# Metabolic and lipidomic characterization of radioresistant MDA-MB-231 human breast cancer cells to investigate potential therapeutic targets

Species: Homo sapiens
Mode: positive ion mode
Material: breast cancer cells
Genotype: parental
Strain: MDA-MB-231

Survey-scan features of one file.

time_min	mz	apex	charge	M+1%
1.95	770.5	1.6e4	-	-
1.95	746.1	1.8e4	-	-
1.95	841.4	1.8e4	-	-
1.95	735.5	1.7e4	1	64
1.95	769.3	1.6e4	-	-
1.95	617.2	1.6e4	-	-
1.95	641.6	1.6e4	-	-
1.95	758.2	2.4e4	-	-
1.95	747.3	1.7e4	-	-
1.95	1071.3	1.6e4	-	-
1.95	1035.4	2.1e4	-	-
1.95	742.3	1.9e4	-	-
1.95	504.6	1.9e4	-	-
1.95	1046.6	1.8e4	-	-
1.95	1169.4	1.7e4	-	-
1.95	985.5	1.7e4	1	79
1.95	680.3	1.6e4	1	61
1.96	748.8	1.7e4	-	-
1.96	824.6	1.6e4	-	-
1.96	614.3	1.6e4	-	-
1.96	774.7	1.9e4	-	-
1.96	670.6	1.6e4	-	-
1.96	1038.7	1.6e4	-	-
1.96	623.4	1.6e4	-	-
1.96	504.7	1.6e4	-	-
1.97	805.0	2.4e4	-	-
1.97	1010.0	1.8e4	-	-
1.97	734.0	2.2e4	-	-
1.98	1014.7	1.7e4	-	-
1.98	746.7	2.9e4	-	-
1.98	563.4	2.2e4	-	-
1.98	595.6	2.2e4	-	-
1.98	797.3	1.7e4	-	-
1.98	532.5	1.6e4	-	-
1.98	1035.0	1.6e4	-	-
1.98	823.3	1.8e4	-	-
1.98	825.5	1.6e4	-	-
1.98	577.2	1.6e4	-	-
1.99	835.2	1.7e4	-	-
1.99	769.5	1.8e4	-	-
